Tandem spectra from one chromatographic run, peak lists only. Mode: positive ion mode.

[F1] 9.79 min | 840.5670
840.558   100
824.552   7
824.525   8
824.432   8
823.548   11
823.521   8
711.598   8
321.242   9
277.204   10
131.073   7

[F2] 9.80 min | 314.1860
298.251   42
297.094   85
297.083   59
297.066   43
296.194   35
254.199   100
226.130   48
176.043   34
159.112   39
143.088   73

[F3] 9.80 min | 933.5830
889.949   51
854.554   33
852.995   44
829.448   100
786.731   56
711.349   33
612.371   48
558.278   59
506.138   52
347.150   45

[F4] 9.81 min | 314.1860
297.072   62
296.199   100
284.159   86
273.186   77
259.142   56
255.202   84
254.194   59
212.150   98
211.158   81
196.118   97

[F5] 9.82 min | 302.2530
302.256   100
285.136   14
268.980   13
262.135   18
221.140   15
216.173   23
205.133   16
187.161   20
135.122   12
121.068   12

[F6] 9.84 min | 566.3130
525.079   53
485.095   53
475.270   42
474.825   39
449.089   42
420.198   58
310.076   100
289.234   44
283.044   58
239.087   42

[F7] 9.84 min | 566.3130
543.319   58
526.338   35
516.154   45
442.804   100
441.812   46
418.239   34
414.935   58
389.147   34
367.301   44
313.895   59

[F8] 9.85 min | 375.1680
358.078   44
334.138   83
333.133   92
333.111   100
289.157   73
277.010   44
215.090   60
207.143   62
75.046   59
75.038   49

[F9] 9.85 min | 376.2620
376.266   100
335.231   24
335.199   48
315.188   27
307.174   26
304.892   31
252.150   31
237.168   49
165.101   33
133.102   39

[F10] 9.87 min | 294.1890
254.250   30
237.139   22
237.131   60
226.084   37
184.130   26
183.094   22
172.168   100
163.104   21
140.997   25
135.117   23

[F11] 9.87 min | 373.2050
339.250   37
333.129   100
332.327   28
324.771   17
315.181   18
207.159   15
186.098   16
121.105   12
109.978   21
91.055   15

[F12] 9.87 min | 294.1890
294.187   63
279.115   35
251.091   100
235.148   34
226.083   38
225.077   51
172.170   70
137.055   48
109.102   35
55.059   27

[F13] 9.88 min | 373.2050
356.329   20
356.318   12
355.258   11
333.130   100
332.213   21
329.129   14
324.212   23
219.115   12
193.095   14
163.075   15

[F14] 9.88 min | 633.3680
550.214   46
508.071   50
455.038   67
421.204   100
341.150   44
309.202   78
290.181   59
272.135   44
239.736   46
238.059   50

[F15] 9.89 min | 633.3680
615.349   68
593.361   95
560.305   61
550.985   51
464.161   68
351.178   100
322.245   54
182.067   93
166.088   59
155.049   61

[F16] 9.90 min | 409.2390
341.153   7
339.243   8
282.150   8
270.146   10
228.122   7
211.196   15
210.187   100
190.050   9
91.052   8
80.948   7

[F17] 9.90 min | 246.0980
232.107   24
231.108   38
219.123   14
217.109   26
203.088   28
158.104   17
124.090   100
124.084   50
118.953   16
107.067   19

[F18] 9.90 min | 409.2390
369.190   6
368.158   7
361.274   6
345.278   5
327.951   6
227.209   6
210.201   16
210.185   100
207.144   5
147.123   5

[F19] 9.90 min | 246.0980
232.128   19
232.115   12
232.095   12
231.104   38
203.082   15
190.082   12
179.095   17
148.086   35
124.088   100
107.066   21

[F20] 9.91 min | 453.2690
413.265   61
412.168   45
397.164   52
371.169   100
371.154   66
331.164   42
308.297   44
293.740   42
249.134   59
112.118   51

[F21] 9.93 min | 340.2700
301.225   48
300.227   100
299.227   66
299.140   63
270.180   56
267.118   73
219.105   45
159.116   61
158.994   49
141.052   66

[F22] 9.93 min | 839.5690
839.575   100
817.404   4
808.321   4
783.321   4
756.953   7
655.048   4
519.321   8
513.091   3
336.707   8
243.122   4

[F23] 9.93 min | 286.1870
229.187   11
214.070   10
187.140   10
174.091   9
162.093   100
161.079   14
160.077   43
147.066   11
142.065   14
69.071   15

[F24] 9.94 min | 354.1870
313.214   27
313.170   24
266.192   25
254.873   100
169.108   22
164.881   22
163.874   20
147.126   23
126.090   29
124.998   35

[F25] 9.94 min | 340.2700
301.077   71
301.065   46
300.239   80
283.151   71
274.167   48
187.159   73
183.117   72
170.099   48
159.133   51
90.063   100

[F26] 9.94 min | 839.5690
839.575   100
824.275   13
819.003   6
725.032   4
684.833   4
497.199   4
482.264   4
461.724   4
326.230   9
121.033   6

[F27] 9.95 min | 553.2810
482.315   12
453.248   16
444.515   12
388.099   14
339.176   11
337.161   12
238.125   15
238.112   32
138.069   100
138.060   20

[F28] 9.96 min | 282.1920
267.162   97
238.169   100
212.158   54
210.127   87
201.119   51
186.135   99
177.084   55
107.092   53
95.089   92
81.068   47

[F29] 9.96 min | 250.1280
236.138   30
235.150   27
235.133   38
235.066   32
234.139   36
221.117   35
220.110   100
207.124   43
207.108   39
194.096   61

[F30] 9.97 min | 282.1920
253.106   85
252.144   52
228.291   62
226.079   53
222.133   48
211.063   52
186.088   52
181.062   55
140.118   100
134.102   71

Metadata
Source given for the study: cover crops
Preparation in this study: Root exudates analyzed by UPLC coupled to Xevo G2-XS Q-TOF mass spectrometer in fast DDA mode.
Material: root exudate
Title: CoverCrop RootExudates LCMS/MS DDA
Repository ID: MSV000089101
